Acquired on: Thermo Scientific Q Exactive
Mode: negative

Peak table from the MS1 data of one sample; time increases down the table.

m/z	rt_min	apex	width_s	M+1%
645.303	7.20	1.8e5	4	-
861.549	7.20	1.7e5	4	-
528.308	7.20	1.7e5	4	-
433.235	7.20	1.7e5	3	-
663.290	7.20	1.7e5	4	32
546.314	7.20	1.6e5	4	-
466.293	7.20	1.6e5	4	-
327.181	7.20	1.4e5	4	-
528.284	7.20	1.0e5	4	-
171.056	7.20	9.7e4	4	-
952.546	7.20	7.9e4	4	-
508.340	7.21	6.8e5	4	29
285.126	7.21	6.1e5	4	17
595.288	7.21	6.0e5	4	27
231.077	7.21	4.9e5	4	-
478.294	7.21	4.5e5	4	27
737.536	7.21	3.8e5	5	59
568.267	7.21	3.7e5	4	34
188.035	7.21	2.7e5	4	-
246.991	7.21	2.7e5	4	-
697.357	7.21	2.4e5	4	34
365.246	7.21	2.4e5	11	-
597.304	7.21	2.2e5	4	-
263.628	7.21	2.2e5	3	-
604.318	7.21	1.7e5	4	37
201.055	7.21	1.6e5	11	-
833.516	7.21	1.5e5	4	-
393.277	7.21	1.5e5	4	-
545.320	7.21	1.4e5	4	-
504.308	7.21	1.4e5	4	-
935.545	7.21	1.4e5	4	60
570.992	7.21	1.4e5	9	-
656.369	7.21	1.2e5	4	-
261.055	7.21	1.2e5	4	-
576.286	7.21	1.1e5	5	-
506.323	7.21	1.1e5	4	-
494.325	7.21	1.1e5	4	-
162.842	7.21	1.0e5	6	-
723.401	7.21	8.7e4	3	-
267.054	7.21	8.3e4	2	-
661.275	7.21	4.8e5	5	31
544.267	7.21	3.7e5	4	28
405.992	7.21	1.4e5	12	-
496.268	7.21	1.4e5	5	-
433.491	7.21	1.2e5	9	-
457.236	7.21	1.2e5	4	-
229.155	7.21	1.1e5	4	-
568.995	7.21	1.1e5	14	-
659.995	7.21	1.1e5	9	-
164.839	7.21	8.9e4	7	-
642.353	7.21	8.0e4	3	-
173.004	7.22	3.6e5	169	-
178.051	7.22	3.5e5	4	-
409.235	7.22	2.2e5	4	-
271.041	7.22	1.2e5	5	-
479.325	7.22	8.8e4	9	-
314.103	7.22	8.4e4	4	-
224.165	7.22	2.0e5	15	-
193.061	7.22	1.5e5	5	-
641.662	7.22	1.4e5	7	-
731.998	7.22	1.3e5	9	-
621.998	7.22	1.2e5	11	-
557.904	7.22	1.1e5	3	-
951.541	7.22	1.1e5	5	-
493.484	7.22	9.6e4	10	-
225.051	7.22	9.4e4	4	-
481.236	7.22	9.0e4	4	-
438.484	7.23	2.3e5	10	-
445.987	7.23	2.1e5	7	-
517.323	7.23	2.0e5	7	-
513.994	7.23	1.9e5	9	-
398.104	7.23	1.4e5	6	-
589.325	7.23	9.7e4	8	-
944.010	7.23	9.4e4	7	-
443.324	7.23	9.4e4	7	-
435.489	7.23	3.2e5	12	-
276.479	7.23	2.6e5	8	-
543.492	7.23	1.5e5	9	-
596.494	7.23	1.5e5	9	-
359.978	7.23	1.5e5	9	-
519.985	7.23	1.5e5	9	-
496.327	7.23	1.4e5	10	-
158.082	7.23	1.3e5	6	-
553.990	7.23	1.3e5	15	-
697.995	7.23	1.2e5	7	-
544.490	7.23	1.2e5	11	-
462.323	7.23	1.1e5	11	-
514.660	7.23	1.0e5	10	-
640.332	7.23	9.7e4	8	-
677.664	7.23	8.1e4	7	-
411.983	7.24	4.6e5	10	-
302.981	7.24	3.5e5	9	-
172.098	7.24	2.3e5	5	-
434.490	7.24	2.1e5	11	-
277.478	7.24	1.8e5	8	-
480.656	7.24	1.5e5	9	-
409.319	7.24	1.2e5	12	-
429.650	7.24	1.1e5	8	-
392.983	7.24	7.9e4	3	-
275.481	7.24	2.6e5	9	-
426.987	7.24	2.2e5	9	-
385.481	7.24	1.9e5	9	-
300.984	7.24	1.7e5	12	-
783.004	7.24	1.5e5	7	-
553.324	7.24	1.5e5	9	-
181.050	7.24	1.2e5	5	-
545.489	7.24	1.1e5	7	-
410.651	7.24	1.0e5	7	-
541.494	7.24	9.7e4	7	-
678.329	7.24	7.9e4	5	-
588.659	7.25	8.2e4	7	-
872.008	7.25	8.1e4	6	-
410.984	7.25	3.4e5	9	-
178.949	7.25	1.1e5	9	-
766.668	7.25	1.1e5	11	-
408.654	7.25	1.0e5	9	-
501.653	7.25	1.0e5	19	-
91.967	7.26	4.8e5	21	-
252.973	7.26	3.1e5	9	-
500.321	7.26	3.0e5	19	-
497.658	7.26	2.8e5	8	-
443.990	7.26	1.6e5	9	-
554.656	7.26	1.1e5	6	-
569.994	7.26	1.1e5	8	-
658.665	7.26	1.1e5	8	-
782.338	7.26	1.0e5	5	-
660.661	7.26	9.4e4	6	-
74.940	7.26	7.1e5	34	-
299.985	7.26	6.8e5	12	-
71.013	7.26	6.7e5	9	-
407.989	7.26	6.1e5	9	-
460.992	7.26	5.8e5	10	-
515.992	7.26	5.1e5	9	40
461.990	7.26	5.0e5	9	-
383.484	7.26	4.9e5	19	-
127.943	7.26	4.8e5	11	-
408.987	7.26	4.5e5	9	-
436.487	7.26	4.3e5	10	-
498.324	7.26	3.9e5	8	-
838.005	7.26	3.7e5	6	39
489.490	7.26	3.7e5	9	-
694.666	7.26	3.4e5	9	-
332.478	7.26	3.0e5	10	-
352.988	7.26	2.6e5	9	-
428.319	7.26	2.0e5	8	-
487.493	7.26	1.9e5	6	-
551.992	7.26	1.9e5	10	-
446.652	7.26	1.7e5	8	-
837.339	7.26	1.7e5	7	-
481.988	7.26	1.6e5	7	-
274.482	7.26	1.6e5	9	-
413.980	7.26	1.5e5	10	-
304.978	7.26	1.5e5	8	-
326.487	7.26	1.4e5	10	-
458.995	7.26	1.3e5	10	-
784.335	7.26	1.3e5	9	-
542.493	7.26	1.3e5	11	-
463.654	7.26	1.3e5	9	-
439.483	7.26	1.2e5	10	-
730.002	7.26	1.2e5	7	-
307.973	7.26	1.2e5	10	-
447.318	7.26	1.1e5	9	-
412.981	7.26	1.1e5	11	-
730.666	7.26	1.0e5	5	-
835.340	7.26	9.2e4	7	-
386.479	7.26	9.0e4	8	-
803.335	7.26	8.0e4	7	-
391.652	7.26	7.9e4	8	-
199.970	7.27	6.5e5	33	-
382.486	7.27	5.5e5	9	-
358.980	7.27	4.5e5	10	-
381.487	7.27	3.9e5	9	-
490.489	7.27	3.7e5	10	-
437.486	7.27	3.1e5	11	-
515.325	7.27	2.0e5	5	-
444.655	7.27	2.0e5	11	-
623.995	7.27	1.8e5	9	-
838.671	7.27	1.5e5	6	95
459.993	7.27	1.1e5	12	-
874.670	7.27	1.0e5	7	-
176.952	7.27	9.8e4	8	-
196.973	7.27	9.2e4	8	-
606.328	7.27	9.0e4	5	-
411.317	7.27	8.6e4	5	-
357.981	7.28	6.9e5	9	-
331.480	7.28	6.3e5	39	-
464.986	7.28	6.1e5	30	30
305.976	7.28	4.7e5	17	-
427.653	7.28	2.6e5	8	-
128.035	7.28	1.6e5	17	-
836.673	7.28	1.4e5	7	129
425.656	7.28	1.1e5	8	-
327.485	7.28	6.2e5	9	-
463.987	7.28	5.1e5	9	-
353.987	7.28	4.2e5	9	-
695.332	7.28	3.9e5	8	-
499.655	7.28	3.6e5	10	-
491.487	7.28	3.1e5	9	-
110.917	7.28	2.9e5	9	-
488.492	7.28	2.8e5	30	-
696.663	7.28	2.7e5	7	-
146.967	7.28	2.7e5	10	-
445.321	7.28	2.6e5	7	-
516.657	7.28	2.6e5	6	-
496.993	7.28	2.1e5	7	-
552.658	7.28	1.9e5	8	-
380.488	7.28	1.8e5	8	-
785.001	7.28	1.7e5	7	37
428.984	7.28	1.5e5	8	-
406.990	7.28	1.4e5	12	-
598.492	7.28	1.4e5	9	53
479.990	7.28	1.2e5	9	-
640.997	7.28	1.2e5	3	-
839.500	7.28	1.0e5	4	-
360.977	7.28	9.4e4	8	-
802.003	7.28	9.2e4	6	-
141.029	7.28	8.7e4	23	-
874.005	7.28	8.4e4	8	-
143.027	7.28	8.2e4	23	-
834.009	7.28	8.1e4	3	-
694.000	7.29	3.2e5	9	-
426.322	7.29	1.8e5	8	-
697.329	7.29	1.6e5	7	-
551.327	7.29	1.6e5	8	-
622.997	7.29	1.3e5	9	-
659.330	7.29	1.2e5	5	-
166.018	7.29	1.2e5	12	-
498.990	7.30	4.1e5	8	12
384.483	7.30	3.8e5	12	-
692.669	7.30	1.6e5	6	-
514.993	7.30	1.5e5	11	-
625.992	7.30	1.3e5	6	37
518.654	7.30	1.1e5	10	108
676.998	7.30	9.9e4	9	-
642.994	7.30	8.2e4	4	-
517.988	7.30	3.7e5	11	32
693.334	7.30	2.3e5	8	-
836.008	7.30	2.3e5	7	-
137.035	7.30	1.7e5	10	-
492.486	7.30	1.7e5	9	-
840.002	7.30	1.7e5	6	49
258.921	7.30	1.0e5	9	-
678.995	7.30	9.0e4	7	-
605.661	7.30	8.6e4	4	-
835.008	7.30	8.1e4	8	-
146.028	7.31	3.3e5	9	-
695.997	7.31	2.9e5	10	-
198.954	7.31	1.6e5	11	-
597.493	7.31	1.5e5	10	-
624.994	7.31	1.4e5	8	-
783.670	7.31	1.4e5	5	-
765.336	7.31	1.1e5	6	-
642.329	7.31	9.4e4	8	-
692.003	7.31	8.6e4	4	-
99.009	7.31	2.9e5	9	-
131.035	7.31	1.8e5	10	-
595.496	7.31	1.1e5	10	-
333.477	7.31	9.5e4	9	-
330.919	7.34	1.6e5	8	24
312.908	7.35	8.0e4	11	-
165.078	7.36	8.3e4	10	-
130.889	7.37	1.1e5	10	-
128.892	7.37	9.9e4	9	-
151.040	7.38	9.7e4	44	-
208.934	7.38	5.3e5	5	-
96.922	7.38	2.1e5	16	-
498.262	7.38	2.1e5	15	-
210.931	7.38	2.1e5	5	-
462.285	7.38	1.2e5	9	30
96.969	7.39	2.6e5	11	-
108.902	7.39	1.2e5	14	-
130.957	7.40	1.6e5	21	-
502.274	7.40	1.0e5	6	-
231.992	7.40	5.6e5	12	8
96.960	7.40	1.3e5	22	-
218.093	7.41	1.0e5	29	-
145.050	7.41	8.8e4	25	-
137.986	7.42	4.3e5	11	-
140.986	7.42	2.3e5	9	-
220.971	7.42	1.0e5	9	-
158.846	7.42	9.7e4	6	-
250.981	7.42	9.6e4	6	-
255.822	7.42	8.5e4	3	-
79.957	7.42	8.5e4	58	-
191.034	7.42	7.9e4	7	-
276.977	7.42	2.2e5	6	-
128.999	7.42	2.1e5	14	-
329.092	7.42	1.5e5	7	-
130.996	7.42	1.3e5	13	-
323.011	7.42	1.2e5	11	-
106.041	7.42	9.9e4	2	-
278.974	7.42	8.2e4	7	-
291.075	7.43	4.3e5	8	-
116.972	7.43	3.5e5	23	-
287.034	7.43	1.6e5	9	-
207.047	7.43	1.6e5	22	-
293.072	7.43	1.5e5	8	-
129.019	7.43	1.3e5	25	-
213.051	7.43	1.3e5	15	-
164.035	7.44	4.6e5	5	-
205.049	7.44	4.6e5	18	-
173.004	7.44	4.6e5	17	-
164.836	7.44	4.1e5	6	-
226.013	7.44	3.1e5	7	-
188.023	7.44	2.9e5	11	-
329.081	7.44	2.3e5	4	-
155.911	7.44	1.6e5	7	-
201.802	7.44	1.5e5	9	-
196.842	7.44	1.5e5	9	-
527.296	7.44	1.3e5	3	27
340.080	7.44	1.3e5	9	-
140.035	7.44	1.2e5	17	-
157.908	7.44	1.1e5	7	-
191.019	7.44	9.7e4	13	-
228.010	7.44	9.7e4	9	-
360.238	7.44	9.1e4	4	-
198.839	7.44	9.1e4	8	-
147.031	7.44	9.1e4	7	-
153.868	7.44	9.0e4	11	-
137.024	7.44	8.9e4	14	-
152.883	7.44	8.7e4	18	-
193.815	7.44	8.1e4	5	-
182.930	7.45	4.4e5	7	13
253.032	7.45	2.9e5	8	-
208.985	7.45	2.7e5	21	-
233.044	7.45	2.6e5	12	-
259.039	7.45	1.7e5	6	-
170.023	7.45	1.7e5	9	-
227.067	7.45	1.5e5	8	-
225.025	7.45	1.5e5	9	-
146.024	7.45	1.5e5	53	-
93.034	7.45	1.2e5	14	-
275.070	7.45	1.1e5	8	-
184.025	7.45	8.9e4	11	-
375.114	7.45	8.2e4	9	-
136.891	7.45	2.9e5	21	-
272.034	7.45	2.6e5	7	16
144.030	7.45	2.2e5	8	-
244.038	7.45	1.6e5	9	-
162.023	7.45	1.1e5	14	-
118.969	7.45	1.0e5	22	-
286.050	7.45	9.6e4	10	-
96.045	7.45	8.7e4	11	-
144.066	7.45	8.7e4	13	-
174.022	7.45	8.3e4	10	-
150.886	7.45	8.2e4	17	-
138.019	7.46	4.6e5	151	-
220.030	7.46	3.3e5	29	-
228.993	7.46	3.2e5	19	-
182.057	7.46	1.8e5	26	-
240.099	7.46	1.7e5	13	-
223.028	7.46	1.5e5	11	-
94.030	7.46	1.1e5	22	-
195.088	7.46	9.2e4	5	-
142.998	7.46	2.9e5	22	-
296.028	7.46	1.7e5	10	-
175.001	7.46	1.7e5	31	-
120.045	7.46	1.2e5	15	-
275.034	7.46	8.3e4	10	-
261.055	7.47	5.6e5	9	11
148.007	7.47	1.8e5	9	-
242.078	7.47	1.3e5	20	-
197.042	7.47	1.1e5	50	-
210.982	7.47	1.0e5	19	-
284.267	7.47	9.0e4	102	-
187.039	7.47	4.7e5	14	-
294.032	7.47	4.7e5	11	-
148.040	7.47	3.3e5	20	-
192.030	7.47	2.7e5	13	-
250.039	7.47	2.4e5	10	-
318.094	7.47	1.1e5	11	-
218.936	7.47	8.8e4	4	-
297.031	7.47	8.5e4	8	-
331.149	7.47	8.4e4	12	-
255.232	7.48	7.3e5	293	-
189.036	7.48	1.5e5	14	-
259.058	7.48	1.1e5	11	-
95.025	7.48	1.0e5	142	-
173.009	7.48	9.1e4	21	-
123.048	7.48	2.2e5	31	-
180.077	7.48	1.5e5	12	-
254.080	7.48	1.2e5	17	-
218.933	7.49	1.1e5	6	-
115.076	7.50	2.9e5	83	-
260.044	7.50	1.4e5	11	-
117.038	7.50	1.2e5	28	-
233.016	7.50	1.2e5	22	-
417.321	7.50	1.0e5	118	25
263.063	7.50	8.0e4	18	-
121.032	7.51	3.7e5	24	-
112.040	7.51	8.4e4	18	-
74.023	7.51	5.2e5	29	-
152.035	7.51	1.2e5	245	-
219.175	7.52	9.0e4	79	-
105.037	7.53	1.9e5	38	-
99.028	7.53	9.7e4	13	-
89.043	7.54	2.9e5	29	-
194.045	7.54	2.3e5	22	-
89.035	7.54	1.3e5	27	-
110.024	7.55	2.5e5	20	-
